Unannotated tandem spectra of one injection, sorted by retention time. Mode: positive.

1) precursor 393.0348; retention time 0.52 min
| m/z | rel. int. |
|---|---|
| 293.021 | 100 |
| 275.009 | 93 |
| 193.003 | 75 |
| 156.982 | 71 |
| 174.993 | 65 |
| 138.972 | 17 |
| 157.986 | 12 |
| 276.012 | 12 |
| 211.014 | 11 |
| 110.973 | 9 |
| 277.013 | 8 |
| 175.994 | 8 |
| 256.998 | 7 |
| 182.083 | 6 |
| 216.024 | 6 |
| 295.005 | 6 |
| 316.039 | 5 |
| 136.072 | 5 |

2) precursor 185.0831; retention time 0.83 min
| m/z | rel. int. |
|---|---|
| 84.960 | 100 |
| 98.101 | 16 |
| 166.048 | 15 |
| 102.975 | 15 |
| 112.029 | 14 |
| 139.077 | 13 |
| 99.947 | 13 |
| 142.960 | 13 |
| 120.979 | 13 |
| 185.087 | 13 |
| 85.963 | 12 |
| 110.103 | 12 |
| 98.970 | 11 |
| 118.986 | 11 |
| 141.960 | 11 |
| 161.974 | 11 |
| 113.965 | 10 |
| 114.967 | 10 |

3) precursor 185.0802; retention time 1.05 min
| m/z | rel. int. |
|---|---|
| 84.960 | 100 |
| 141.959 | 12 |
| 185.081 | 12 |
| 161.974 | 10 |
| 131.970 | 9 |
| 143.998 | 8 |
| 163.032 | 8 |
| 126.061 | 8 |
| 127.046 | 8 |
| 142.961 | 7 |
| 165.994 | 7 |
| 91.054 | 6 |
| 125.967 | 6 |
| 145.017 | 6 |
| 145.088 | 6 |
| 109.029 | 5 |
| 118.966 | 5 |
| 114.971 | 5 |

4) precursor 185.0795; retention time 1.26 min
| m/z | rel. int. |
|---|---|
| 84.960 | 100 |
| 125.988 | 28 |
| 114.962 | 26 |
| 115.964 | 13 |
| 143.001 | 12 |
| 161.996 | 12 |
| 100.966 | 12 |
| 167.108 | 12 |
| 113.963 | 11 |
| 128.958 | 10 |
| 144.058 | 10 |
| 141.979 | 9 |
| 114.091 | 9 |
| 142.960 | 9 |
| 98.966 | 8 |
| 126.057 | 8 |
| 125.952 | 8 |
| 117.978 | 7 |

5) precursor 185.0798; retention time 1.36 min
| m/z | rel. int. |
|---|---|
| 84.959 | 100 |
| 185.079 | 53 |
| 116.972 | 20 |
| 98.970 | 20 |
| 97.970 | 19 |
| 181.040 | 16 |
| 125.991 | 15 |
| 159.969 | 15 |
| 155.047 | 14 |
| 126.054 | 13 |
| 131.975 | 12 |
| 153.053 | 11 |
| 161.970 | 10 |
| 170.059 | 10 |
| 166.980 | 9 |
| 144.026 | 8 |
| 127.015 | 8 |
| 156.962 | 8 |

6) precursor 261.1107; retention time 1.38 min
| m/z | rel. int. |
|---|---|
| 261.110 | 100 |
| 214.149 | 43 |
| 209.155 | 16 |
| 242.139 | 11 |
| 86.095 | 11 |
| 219.196 | 11 |
| 178.946 | 11 |
| 116.961 | 10 |
| 191.019 | 10 |
| 233.010 | 10 |
| 141.023 | 9 |
| 144.996 | 9 |
| 152.073 | 9 |
| 170.997 | 9 |
| 194.052 | 9 |
| 232.156 | 9 |
| 200.132 | 9 |
| 190.999 | 9 |

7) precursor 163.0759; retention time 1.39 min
| m/z | rel. int. |
|---|---|
| 84.959 | 100 |
| 163.074 | 51 |
| 105.033 | 45 |
| 125.985 | 13 |
| 134.016 | 8 |
| 143.015 | 7 |
| 114.959 | 6 |
| 126.109 | 6 |
| 118.980 | 6 |
| 76.955 | 6 |
| 88.951 | 6 |
| 101.028 | 6 |
| 120.982 | 6 |
| 136.946 | 6 |
| 130.074 | 6 |
| 102.968 | 5 |
| 119.082 | 5 |
| 75.059 | 5 |

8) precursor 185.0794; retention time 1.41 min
| m/z | rel. int. |
|---|---|
| 84.959 | 100 |
| 185.078 | 16 |
| 181.038 | 10 |
| 125.983 | 9 |
| 114.968 | 6 |
| 117.983 | 6 |
| 143.927 | 6 |
| 162.979 | 6 |
| 182.038 | 6 |
| 143.996 | 5 |
| 179.947 | 5 |
| 95.088 | 5 |
| 116.973 | 5 |
| 161.011 | 5 |
| 91.937 | 5 |
| 139.992 | 5 |
| 97.994 | 4 |
| 149.984 | 4 |

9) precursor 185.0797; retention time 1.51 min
| m/z | rel. int. |
|---|---|
| 84.960 | 100 |
| 185.080 | 56 |
| 102.971 | 23 |
| 161.969 | 16 |
| 132.973 | 16 |
| 98.970 | 16 |
| 144.001 | 15 |
| 115.966 | 15 |
| 113.966 | 14 |
| 160.973 | 14 |
| 116.971 | 13 |
| 126.051 | 12 |
| 125.987 | 11 |
| 167.144 | 9 |
| 161.016 | 9 |
| 94.018 | 8 |
| 98.020 | 8 |
| 108.917 | 8 |

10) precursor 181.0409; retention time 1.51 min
| m/z | rel. int. |
|---|---|
| 97.970 | 100 |
| 141.960 | 55 |
| 159.969 | 41 |
| 131.973 | 24 |
| 113.965 | 21 |
| 84.960 | 16 |
| 101.055 | 10 |
| 159.947 | 10 |
| 98.976 | 9 |
| 157.979 | 9 |
| 108.058 | 8 |
| 94.065 | 8 |
| 163.030 | 8 |
| 115.149 | 7 |
| 146.976 | 7 |
| 152.997 | 6 |

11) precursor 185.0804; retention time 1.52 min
| m/z | rel. int. |
|---|---|
| 84.961 | 100 |
| 125.991 | 25 |
| 185.078 | 24 |
| 113.965 | 15 |
| 154.075 | 15 |
| 143.997 | 12 |
| 98.970 | 11 |
| 162.008 | 10 |
| 139.035 | 9 |
| 151.076 | 9 |
| 123.083 | 9 |
| 125.062 | 9 |
| 145.017 | 9 |
| 118.942 | 8 |
| 147.001 | 8 |
| 83.053 | 7 |
| 178.985 | 7 |
| 132.965 | 6 |

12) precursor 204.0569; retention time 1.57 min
| m/z | rel. int. |
|---|---|
| 84.959 | 100 |
| 163.027 | 39 |
| 176.985 | 31 |
| 162.080 | 21 |
| 132.981 | 15 |
| 181.042 | 14 |
| 158.117 | 12 |
| 97.968 | 12 |
| 149.965 | 12 |
| 175.982 | 12 |
| 110.057 | 11 |
| 89.941 | 11 |
| 171.066 | 10 |
| 75.954 | 9 |
| 98.094 | 9 |
| 134.975 | 9 |
| 118.982 | 8 |
| 130.953 | 8 |

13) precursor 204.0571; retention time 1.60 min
| m/z | rel. int. |
|---|---|
| 84.959 | 100 |
| 88.037 | 23 |
| 103.974 | 16 |
| 102.972 | 15 |
| 160.977 | 14 |
| 85.025 | 13 |
| 120.027 | 12 |
| 104.927 | 11 |
| 100.952 | 11 |
| 159.966 | 11 |
| 117.970 | 11 |
| 134.997 | 11 |
| 124.996 | 10 |
| 179.958 | 10 |
| 118.962 | 10 |
| 163.029 | 10 |
| 112.991 | 10 |
| 77.003 | 9 |

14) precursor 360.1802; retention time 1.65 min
| m/z | rel. int. |
|---|---|
| 163.076 | 100 |
| 105.035 | 50 |
| 164.082 | 34 |
| 80.060 | 12 |
| 110.077 | 11 |
| 284.911 | 8 |
| 191.025 | 8 |
| 238.915 | 8 |
| 154.892 | 8 |
| 192.045 | 8 |
| 316.049 | 8 |
| 199.101 | 7 |
| 227.087 | 7 |
| 132.961 | 7 |
| 340.919 | 7 |
| 77.037 | 7 |
| 180.066 | 7 |
| 206.139 | 7 |

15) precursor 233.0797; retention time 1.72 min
| m/z | rel. int. |
|---|---|
| 233.081 | 100 |
| 84.959 | 61 |
| 144.960 | 14 |
| 131.031 | 11 |
| 214.110 | 11 |
| 100.963 | 9 |
| 202.032 | 9 |
| 105.036 | 9 |
| 113.964 | 8 |
| 190.958 | 8 |
| 106.037 | 8 |
| 143.997 | 8 |
| 81.071 | 7 |
| 105.025 | 7 |
| 163.028 | 7 |
| 193.001 | 7 |
| 133.952 | 7 |
| 169.010 | 7 |

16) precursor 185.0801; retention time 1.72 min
| m/z | rel. int. |
|---|---|
| 84.960 | 100 |
| 161.014 | 14 |
| 126.061 | 12 |
| 117.963 | 9 |
| 112.047 | 9 |
| 112.076 | 9 |
| 140.069 | 9 |
| 113.962 | 8 |
| 102.973 | 7 |
| 153.057 | 7 |
| 161.948 | 7 |
| 146.959 | 7 |
| 164.039 | 7 |
| 93.037 | 6 |
| 116.973 | 6 |
| 125.064 | 6 |
| 143.959 | 6 |
| 156.105 | 5 |

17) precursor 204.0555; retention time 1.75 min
| m/z | rel. int. |
|---|---|
| 84.961 | 100 |
| 116.986 | 22 |
| 102.970 | 19 |
| 113.961 | 17 |
| 100.936 | 15 |
| 116.945 | 15 |
| 162.048 | 14 |
| 143.005 | 14 |
| 112.990 | 13 |
| 190.004 | 13 |
| 177.009 | 13 |
| 181.042 | 13 |
| 170.064 | 12 |
| 160.952 | 12 |
| 161.015 | 12 |
| 197.011 | 12 |
| 85.962 | 11 |
| 185.012 | 11 |

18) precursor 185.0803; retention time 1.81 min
| m/z | rel. int. |
|---|---|
| 84.960 | 100 |
| 185.084 | 21 |
| 114.964 | 21 |
| 143.959 | 20 |
| 99.120 | 15 |
| 142.052 | 14 |
| 142.959 | 14 |
| 163.033 | 14 |
| 163.053 | 14 |
| 125.981 | 13 |
| 111.079 | 12 |
| 77.942 | 11 |
| 102.970 | 11 |
| 143.998 | 11 |
| 161.013 | 11 |
| 161.975 | 11 |
| 159.970 | 10 |
| 161.960 | 10 |

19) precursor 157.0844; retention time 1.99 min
| m/z | rel. int. |
|---|---|
| 157.085 | 100 |
| 114.971 | 28 |
| 110.097 | 27 |
| 115.007 | 26 |
| 133.978 | 26 |
| 110.960 | 20 |
| 111.971 | 20 |
| 111.080 | 19 |
| 97.065 | 19 |
| 116.965 | 18 |
| 135.031 | 18 |
| 111.019 | 18 |
| 114.051 | 17 |
| 139.078 | 16 |
| 139.110 | 16 |
| 112.062 | 15 |
| 97.991 | 15 |
| 99.046 | 14 |

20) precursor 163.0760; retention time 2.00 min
| m/z | rel. int. |
|---|---|
| 105.034 | 100 |
| 84.959 | 99 |
| 163.074 | 55 |
| 127.077 | 23 |
| 136.954 | 17 |
| 102.971 | 14 |
| 145.016 | 13 |
| 106.037 | 10 |
| 138.994 | 9 |
| 144.934 | 9 |
| 116.970 | 7 |
| 119.044 | 7 |
| 144.007 | 6 |
| 118.920 | 6 |
| 132.971 | 5 |
| 119.090 | 5 |
| 90.947 | 5 |
| 146.061 | 5 |

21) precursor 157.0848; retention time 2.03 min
| m/z | rel. int. |
|---|---|
| 157.083 | 100 |
| 117.020 | 29 |
| 79.055 | 17 |
| 112.029 | 17 |
| 93.023 | 16 |
| 143.072 | 15 |
| 99.045 | 15 |
| 95.084 | 11 |
| 100.960 | 11 |
| 108.120 | 9 |
| 119.037 | 9 |
| 155.091 | 8 |
| 130.124 | 7 |
| 119.072 | 5 |
| 147.044 | 5 |
| 119.131 | 4 |

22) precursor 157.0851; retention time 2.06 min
| m/z | rel. int. |
|---|---|
| 157.085 | 100 |
| 103.019 | 24 |
| 125.060 | 17 |
| 132.997 | 16 |
| 106.028 | 16 |
| 116.013 | 15 |
| 151.028 | 15 |
| 128.093 | 14 |
| 105.035 | 13 |
| 140.061 | 13 |
| 93.021 | 10 |
| 116.068 | 10 |

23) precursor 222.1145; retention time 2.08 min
| m/z | rel. int. |
|---|---|
| 176.108 | 100 |
| 136.953 | 47 |
| 84.960 | 37 |
| 118.946 | 29 |
| 100.991 | 24 |
| 120.944 | 21 |
| 125.095 | 20 |
| 113.062 | 17 |
| 118.068 | 16 |
| 193.008 | 16 |
| 197.019 | 16 |
| 149.007 | 15 |
| 119.075 | 15 |
| 154.940 | 15 |
| 81.024 | 14 |
| 117.053 | 14 |
| 130.999 | 14 |
| 151.109 | 14 |

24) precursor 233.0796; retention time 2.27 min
| m/z | rel. int. |
|---|---|
| 233.081 | 100 |
| 84.960 | 47 |
| 163.030 | 26 |
| 125.987 | 14 |
| 196.099 | 14 |
| 174.992 | 12 |
| 144.957 | 10 |
| 105.032 | 9 |
| 127.009 | 8 |
| 165.007 | 7 |
| 208.974 | 6 |
| 207.026 | 6 |
| 189.062 | 6 |
| 145.015 | 5 |
| 116.965 | 5 |
| 141.057 | 5 |
| 157.094 | 5 |
| 87.085 | 5 |

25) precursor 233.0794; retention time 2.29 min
| m/z | rel. int. |
|---|---|
| 233.082 | 100 |
| 84.959 | 25 |
| 146.996 | 18 |
| 163.032 | 17 |
| 145.021 | 17 |
| 143.997 | 14 |
| 127.008 | 12 |
| 196.095 | 12 |
| 205.018 | 10 |
| 193.005 | 9 |
| 208.972 | 9 |
| 223.087 | 8 |
| 190.962 | 8 |
| 105.033 | 8 |
| 182.994 | 8 |
| 207.055 | 7 |
| 144.960 | 7 |
| 183.024 | 7 |

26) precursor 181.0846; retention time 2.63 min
| m/z | rel. int. |
|---|---|
| 181.085 | 100 |
| 97.970 | 8 |
| 122.063 | 7 |
| 83.045 | 6 |
| 141.962 | 6 |
| 108.075 | 5 |
| 121.086 | 5 |
| 162.090 | 5 |
| 121.067 | 5 |
| 124.042 | 4 |
| 150.053 | 4 |
| 177.179 | 4 |
| 136.111 | 4 |
| 137.064 | 4 |
| 147.065 | 4 |
| 128.940 | 4 |
| 165.092 | 4 |
| 95.977 | 4 |

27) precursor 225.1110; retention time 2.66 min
| m/z | rel. int. |
|---|---|
| 225.110 | 100 |
| 209.155 | 10 |
| 127.110 | 9 |
| 151.038 | 8 |
| 209.083 | 8 |
| 135.078 | 7 |
| 139.038 | 7 |
| 208.137 | 7 |
| 122.097 | 7 |
| 99.043 | 6 |
| 147.054 | 6 |
| 192.139 | 6 |
| 163.102 | 6 |
| 111.083 | 6 |
| 126.096 | 5 |
| 149.058 | 5 |
| 152.048 | 5 |
| 207.067 | 5 |

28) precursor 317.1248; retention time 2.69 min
| m/z | rel. int. |
|---|---|
| 149.061 | 100 |
| 102.091 | 73 |
| 197.082 | 44 |
| 105.034 | 35 |
| 194.058 | 29 |
| 209.081 | 26 |
| 182.059 | 24 |
| 123.117 | 17 |
| 132.030 | 17 |
| 178.062 | 14 |
| 315.190 | 12 |
| 263.094 | 11 |
| 227.093 | 10 |
| 281.104 | 10 |
| 150.065 | 9 |
| 167.072 | 8 |
| 170.059 | 8 |
| 81.069 | 8 |

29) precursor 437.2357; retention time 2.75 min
| m/z | rel. int. |
|---|---|
| 437.237 | 100 |
| 251.126 | 36 |
| 252.135 | 4 |
| 211.100 | 3 |
| 136.079 | 2 |
| 209.080 | 2 |
| 123.080 | 2 |
| 191.061 | 2 |
| 229.067 | 2 |
| 435.247 | 2 |
| 243.056 | 2 |
| 418.225 | 2 |
| 217.075 | 1 |

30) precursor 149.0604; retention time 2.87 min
| m/z | rel. int. |
|---|---|
| 149.062 | 100 |
| 105.035 | 49 |
| 135.057 | 7 |
| 107.086 | 6 |
| 106.037 | 4 |
| 116.004 | 4 |
| 95.083 | 3 |
| 140.053 | 3 |
| 126.048 | 3 |
| 131.077 | 2 |
| 77.037 | 2 |
| 120.855 | 2 |
| 132.980 | 2 |

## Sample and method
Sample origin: Homo sapiens
Mass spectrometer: maXis
Material: stool
Clinical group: vaginal birth
Treatment: antibiotic use within <6 months
Extract: 90% EtOH
Study: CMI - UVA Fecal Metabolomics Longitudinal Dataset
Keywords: CMI, GNPS, Fecal, Metabolomics
Accession: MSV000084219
